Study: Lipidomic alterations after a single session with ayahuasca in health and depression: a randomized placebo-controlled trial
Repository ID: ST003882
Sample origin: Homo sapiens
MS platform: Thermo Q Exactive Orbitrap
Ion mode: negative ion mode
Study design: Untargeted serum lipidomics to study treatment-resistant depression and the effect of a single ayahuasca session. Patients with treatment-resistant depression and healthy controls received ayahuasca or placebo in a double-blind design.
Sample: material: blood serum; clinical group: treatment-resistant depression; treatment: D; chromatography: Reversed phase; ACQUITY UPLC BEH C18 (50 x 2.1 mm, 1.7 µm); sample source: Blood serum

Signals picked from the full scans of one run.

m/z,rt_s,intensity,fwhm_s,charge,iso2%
548.297,563,1.3e5,5,-,-
169.017,563,1.3e5,10,-,-
353.342,563,1.2e5,5,-,-
830.591,563,1.2e5,6,-,-
687.309,563,1.2e5,6,-,-
217.014,564,3.9e5,6,-,-
441.018,564,2.9e5,9,-,-
245.103,564,1.4e5,5,-,-
439.380,564,1.3e5,9,-,-
156.998,565,1.9e5,54,-,-
893.611,565,1.9e5,32,-,-
327.254,565,1.7e5,25,-,-
597.350,565,1.6e5,15,-,-
479.306,565,1.6e5,15,-,-
239.094,565,1.6e5,8,-,-
157.051,565,1.4e5,29,-,-
743.295,565,1.2e5,10,-,-
375.238,565,1.1e5,7,-,-
465.244,565,9.8e4,4,-,-
202.029,565,3.6e5,11,-,-
125.097,565,1.8e5,15,-,-
255.124,565,1.5e5,4,-,-
168.030,565,1.4e5,19,-,-
132.868,566,1.7e5,87,-,-
361.187,566,1.7e5,9,-,-
522.239,566,1.4e5,8,-,-
673.347,566,1.2e5,16,-,-
375.203,566,1.2e5,9,-,-
473.384,567,4.9e5,5,1,-
174.992,567,2.5e5,8,-,-
463.328,567,2.0e5,34,-,-
204.026,567,1.6e5,7,-,-
415.198,567,1.5e5,4,-,-
209.934,567,1.3e5,4,-,-
311.902,567,1.3e5,7,-,-
619.326,567,1.1e5,4,-,-
588.307,568,1.7e5,25,-,-
269.013,568,1.7e5,14,-,-
407.265,568,1.6e5,13,-,-
315.181,568,1.4e5,6,-,-
176.981,568,1.4e5,3,-,-
597.218,568,1.3e5,9,-,-
567.224,568,1.2e5,8,-,-
248.080,568,1.1e5,7,-,-
489.268,568,1.0e5,9,-,-
364.889,568,1.3e5,6,-,-
203.030,569,2.7e5,13,-,-
346.878,569,1.4e5,12,-,-
371.208,569,1.2e5,14,-,-
141.092,569,1.2e5,28,-,-
336.910,569,1.1e5,4,-,-
479.375,570,1.9e5,7,-,-
671.297,570,1.9e5,4,-,-
778.587,570,1.7e5,21,-,-
217.089,570,1.6e5,23,-,-
741.297,570,1.5e5,16,-,-
473.282,570,1.5e5,6,-,-
213.015,570,1.4e5,11,-,-
387.330,570,1.4e5,9,-,-
267.233,570,1.2e5,7,-,-
892.607,570,4.2e5,15,-,-
621.299,570,4.0e5,8,-,-
558.302,570,2.0e5,20,-,-
547.296,570,1.9e5,6,-,-
868.607,570,1.7e5,17,-,-
336.964,570,1.6e5,42,-,-
692.338,570,1.6e5,17,-,-
508.481,570,1.4e5,6,-,-
448.997,570,1.4e5,6,-,-
694.247,570,1.3e5,5,-,-
126.987,570,1.3e5,14,-,-
155.108,570,1.2e5,12,-,-
486.310,570,1.0e5,9,-,-
665.583,571,1.5e5,10,-,-
122.033,571,1.2e5,10,-,-
642.264,571,1.1e5,5,-,-
257.052,571,9.6e4,4,-,-
313.129,571,9.5e4,9,-,-
301.129,572,1.4e5,12,-,-
225.149,572,1.0e5,5,-,-
229.045,573,1.3e5,6,-,-
287.912,573,1.8e5,21,-,-
147.963,573,1.2e5,6,-,-
403.233,573,1.0e5,4,-,-
153.092,573,1.0e5,6,-,-
767.286,574,1.6e5,9,-,-
225.113,574,1.3e5,20,-,-
252.979,574,9.1e4,5,-,-
465.581,574,9.0e4,4,-,-
537.389,575,1.8e5,12,-,-
169.017,575,1.4e5,22,-,-
216.004,575,1.4e5,17,-,-
830.590,575,1.3e5,12,-,-
285.271,575,1.3e5,3,-,-
194.989,575,1.3e5,6,-,-
677.290,575,1.2e5,7,-,-
389.182,576,1.7e5,18,-,-
465.041,576,1.3e5,5,-,-
229.144,576,1.3e5,17,-,-
345.228,576,1.1e5,4,-,-
243.160,576,1.6e5,35,-,-
375.166,576,1.6e5,9,-,-
471.291,576,1.5e5,13,-,-
361.187,576,1.1e5,16,-,-
270.252,577,1.2e5,9,-,-
194.928,577,1.2e5,6,-,-
341.233,577,1.1e5,6,-,-
621.001,577,8.9e4,6,-,-
245.997,578,1.5e5,20,-,-
363.043,578,1.3e5,22,-,-
141.011,578,2.4e5,6,-,-
375.203,578,1.4e5,12,-,-
137.025,578,1.2e5,17,-,-
302.999,579,1.9e5,69,-,-
473.278,579,1.3e5,10,-,-
687.309,579,1.2e5,7,-,-
442.980,580,1.8e5,40,-,-
217.089,580,1.8e5,29,-,-
278.001,580,1.5e5,17,-,-
301.166,580,1.4e5,15,-,-
428.915,580,1.4e5,27,-,-
359.208,580,1.4e5,17,-,-
227.129,580,1.4e5,35,-,-
417.341,580,1.3e5,7,-,-
127.997,580,1.2e5,11,-,-
317.197,580,1.1e5,5,-,-
204.026,580,1.1e5,7,-,-
457.999,581,1.5e5,36,-,-
482.298,581,1.1e5,9,-,-
224.993,582,1.7e5,28,-,-
407.265,582,1.7e5,11,-,-
415.197,582,1.1e5,15,-,-
478.985,582,1.1e5,5,-,-
301.011,583,1.5e5,14,-,-
459.261,583,1.4e5,24,-,-
132.923,583,1.4e5,17,-,-
225.113,583,1.2e5,4,-,-
127.076,583,1.2e5,7,-,-
361.012,583,1.6e5,11,-,-
521.278,583,1.3e5,5,-,-
311.902,583,1.2e5,7,-,-
299.186,583,1.2e5,5,-,-
264.946,583,1.2e5,20,-,-
614.984,583,1.1e5,9,-,-
169.929,584,4.8e5,66,-,-
364.889,584,1.5e5,4,-,-
445.244,584,1.3e5,17,-,-
623.561,584,1.2e5,9,-,-
257.103,585,2.1e5,61,-,-
305.161,585,9.5e4,6,-,-
180.067,586,1.6e5,37,-,-
229.108,586,1.4e5,25,-,-
252.979,586,1.2e5,10,-,-
219.999,586,1.1e5,6,-,-
363.202,586,9.9e4,9,-,-
156.005,586,8.3e4,3,-,-
173.082,586,1.4e5,17,-,-
227.093,586,1.3e5,13,-,-
371.207,586,1.2e5,5,-,-
199.134,587,1.8e5,118,-,-
231.087,587,1.3e5,14,-,-
178.095,587,9.5e4,5,-,-
173.045,587,7.9e4,5,-,-
526.331,588,1.4e5,6,-,-
173.118,588,1.3e5,17,-,-
301.129,588,1.2e5,9,-,-
354.013,588,1.2e5,12,-,-
159.979,588,9.7e4,6,-,-
803.262,588,9.3e4,6,-,-
353.342,588,2.4e5,45,-,-
217.086,588,1.3e5,6,-,-
141.024,588,1.2e5,8,-,-
285.207,588,1.2e5,9,-,-
162.020,588,1.1e5,14,-,-
155.108,588,1.0e5,10,-,-
659.371,588,8.3e4,6,-,-
301.078,589,1.3e5,26,-,-
486.309,589,1.3e5,14,-,-
545.015,589,1.3e5,9,-,-
379.252,589,1.2e5,6,-,-
713.297,589,1.1e5,7,-,-
644.357,589,1.1e5,8,-,-
512.329,590,1.5e5,16,-,-
407.282,590,1.4e5,6,-,-
331.176,590,1.3e5,25,-,-
255.124,590,1.2e5,17,-,-
666.318,590,1.1e5,4,-,-
361.223,590,1.1e5,6,-,-
127.997,590,1.1e5,5,-,-
216.992,591,4.5e5,55,-,-
141.011,591,2.7e5,9,-,-
478.985,591,1.5e5,6,-,-
346.879,591,1.4e5,14,-,-
509.316,591,1.4e5,6,-,-
127.040,591,1.3e5,9,-,-
182.989,591,1.3e5,14,-,-
387.330,591,1.2e5,7,-,-
532.982,591,1.1e5,10,-,-
294.888,591,1.0e5,5,-,-
490.873,591,1.0e5,12,-,-
525.309,591,9.1e4,6,-,-
235.954,591,3.7e5,75,-,-
221.067,591,3.7e5,2,-,-
467.286,591,2.5e5,14,-,-
196.994,591,1.7e5,12,-,-
268.901,591,1.6e5,30,-,-
361.012,591,1.3e5,5,-,-
168.030,591,1.1e5,11,-,-
118.041,591,1.1e5,11,-,-
197.963,592,1.7e5,27,-,-
221.999,592,1.2e5,7,-,-
287.911,592,1.2e5,6,-,-
209.969,593,2.9e5,19,-,-
213.016,593,1.5e5,26,-,-
761.596,593,1.4e5,5,-,-
209.934,594,1.3e5,9,-,-
364.889,594,1.4e5,11,-,-
463.328,594,1.4e5,9,-,-
141.011,595,2.6e5,9,-,-
471.291,595,1.5e5,12,-,-
669.258,595,1.1e5,7,-,-
209.004,596,1.4e5,4,-,-
280.974,597,1.5e5,28,-,-
378.985,597,1.5e5,13,-,-
461.240,597,1.5e5,14,-,-
327.145,597,1.5e5,9,-,-
314.915,597,1.5e5,11,-,-
356.965,597,1.4e5,18,-,-
486.310,597,1.3e5,6,-,-
313.239,597,1.3e5,12,-,-
299.186,597,1.1e5,7,-,-
173.082,597,1.4e5,4,-,-
303.181,597,1.2e5,6,-,-
407.265,598,2.0e5,12,-,-
843.586,598,1.8e5,12,-,-
603.306,598,1.8e5,14,-,-
194.989,598,1.3e5,6,-,-
341.270,598,1.3e5,4,-,-
669.606,599,3.7e5,13,-,-
645.552,599,3.5e5,11,-,-
264.161,599,2.8e5,44,-,-
653.584,599,2.5e5,14,-,-
221.067,599,1.5e5,6,-,-
407.282,599,1.3e5,12,-,-
215.129,599,1.6e5,45,-,-
359.207,599,1.2e5,12,-,-
202.029,600,3.0e5,15,-,-
252.979,600,1.8e5,18,-,-
664.381,600,1.4e5,6,-,-
225.113,600,1.3e5,9,-,-
137.025,600,1.1e5,7,-,-
217.014,601,3.3e5,11,-,-
141.023,601,2.6e5,26,-,-
403.197,601,1.3e5,4,-,-
558.302,601,1.3e5,5,-,-
465.574,602,9.9e4,4,-,-
241.145,602,1.6e5,53,-,-
287.912,602,1.2e5,6,-,-
619.567,603,1.6e5,19,-,-
301.981,603,1.4e5,8,-,-
201.030,603,1.3e5,9,-,-
494.899,604,1.6e5,5,-,-
298.247,604,1.6e5,5,-,-
622.585,604,1.4e5,5,-,-
686.569,604,2.1e5,19,-,-
637.306,604,1.9e5,17,-,-
201.077,604,1.8e5,53,-,-
127.040,604,1.7e5,7,-,-
379.252,604,1.6e5,10,-,-
403.234,604,1.6e5,5,-,-
377.004,604,1.5e5,7,-,-
168.020,605,2.1e5,17,-,-
327.254,605,1.8e5,12,-,-
525.310,605,1.1e5,8,-,-
228.205,606,2.7e5,34,-,-
471.287,607,2.2e5,12,-,-
328.959,607,2.0e5,27,-,-
285.207,607,1.8e5,20,-,-
431.030,607,1.4e5,9,-,-
315.145,607,3.1e5,26,-,-
453.395,607,1.5e5,10,-,-
447.334,608,4.4e5,17,1,-
640.266,608,2.8e5,9,-,-
621.582,608,2.8e5,21,-,-
767.287,608,2.4e5,16,-,-
459.260,608,1.8e5,23,-,-
257.052,608,1.6e5,9,-,-
303.181,608,1.5e5,6,-,-
734.569,608,1.5e5,6,-,-
641.262,609,3.1e5,5,-,-
473.281,609,2.3e5,8,-,-
828.283,609,2.3e5,9,1,-
644.357,609,2.0e5,12,-,-
369.301,609,1.7e5,53,-,-
156.981,609,1.6e5,21,-,-
681.302,609,1.6e5,19,-,-
551.363,609,1.5e5,14,-,-
173.046,609,1.4e5,5,-,-
651.247,609,1.4e5,4,-,-
353.930,609,1.3e5,3,-,-
355.011,609,3.9e5,59,-,-
380.033,609,3.5e5,14,-,-
561.326,609,3.1e5,17,-,-
437.276,609,2.6e5,16,-,-
431.228,609,2.6e5,28,-,-
357.192,609,2.2e5,24,-,-
243.124,609,2.2e5,38,-,-
327.145,609,1.8e5,7,-,-
216.004,609,1.7e5,9,-,-
343.176,609,1.6e5,8,-,-
276.931,609,1.3e5,12,-,-
216.994,610,3.2e5,4,-,-
531.284,610,2.3e5,9,-,-
744.296,610,2.1e5,9,-,-
389.182,610,1.9e5,24,-,-
716.287,610,1.7e5,4,-,-
661.347,610,1.7e5,9,-,-
347.171,610,1.6e5,17,-,-
287.044,611,2.4e5,22,-,-
213.015,611,1.8e5,4,-,-
387.330,611,1.7e5,6,-,-
854.593,611,1.6e5,7,-,-
711.304,611,1.6e5,9,-,-
465.040,611,1.4e5,14,-,-
124.847,611,1.2e5,6,-,-
409.405,612,3.7e5,34,-,-
141.023,612,2.8e5,11,-,-
391.316,612,2.7e5,6,-,-
317.197,612,2.2e5,18,-,-
429.249,612,1.8e5,6,-,-
124.849,612,1.2e5,6,-,-
301.166,612,2.3e5,15,-,-
421.300,612,2.2e5,7,-,-
688.311,612,2.0e5,9,-,-
239.129,612,1.9e5,6,-,-
359.208,612,1.5e5,9,-,-
234.158,613,1.8e5,7,-,-
866.592,614,2.8e5,17,-,-
257.140,614,2.8e5,24,-,-
665.609,614,2.3e5,7,-,-
371.208,614,2.1e5,15,-,-
259.119,614,2.1e5,19,-,-
826.560,614,1.8e5,19,-,-
562.289,615,2.0e5,37,-,-
343.176,615,1.7e5,6,-,-
126.987,615,1.6e5,9,-,-
126.905,615,1.5e5,8,-,-
243.160,615,1.3e5,23,-,-
501.416,615,4.0e5,4,-,-
211.134,615,1.6e5,9,-,-
316.925,615,1.5e5,9,-,-
118.918,616,2.6e5,12,-,-
271.119,617,2.4e5,31,-,-
319.034,617,2.3e5,32,-,-
242.176,617,2.3e5,6,-,-
461.240,617,2.1e5,16,-,-
287.912,617,2.0e5,14,-,-
202.997,617,1.9e5,21,-,-
644.358,617,1.8e5,6,-,-
870.617,617,2.3e5,10,-,-
391.306,617,2.2e5,12,-,-
156.998,617,1.8e5,10,-,-
750.303,617,1.6e5,7,-,-
364.889,618,2.2e5,15,-,-
334.938,618,2.2e5,8,-,-
368.361,618,1.9e5,14,-,-
538.306,618,1.9e5,16,-,-
377.004,618,1.8e5,8,-,-
325.311,618,1.7e5,6,-,-
431.030,618,1.7e5,4,-,-
168.020,618,1.5e5,6,-,-
275.026,618,1.5e5,6,-,-
146.025,618,1.5e5,6,-,-
314.981,619,3.0e5,36,-,-
124.847,619,1.3e5,5,-,-
686.569,620,2.4e5,27,-,-
283.192,620,2.3e5,30,-,-
217.108,620,2.2e5,26,-,-
360.017,620,2.2e5,7,-,-
341.196,620,2.1e5,5,-,-
331.176,620,1.8e5,18,-,-
494.828,620,2.4e5,12,-,-
572.822,620,2.2e5,11,-,-
254.907,620,1.8e5,9,-,-
257.052,621,2.3e5,11,-,-
311.902,622,4.2e5,36,-,-
396.877,622,3.8e5,28,-,-
563.284,622,2.9e5,17,-,-
449.098,622,2.7e5,20,-,-
144.111,622,2.2e5,13,-,-
375.294,622,3.1e5,41,-,-
457.999,622,3.1e5,13,-,-
359.171,622,2.8e5,25,-,-
828.282,622,2.5e5,6,-,-
521.279,622,2.3e5,6,-,-
397.931,622,1.9e5,6,-,-
375.166,622,1.8e5,28,-,-
765.341,623,3.5e5,18,-,-
472.917,623,3.1e5,36,-,-
304.964,623,2.8e5,28,-,-
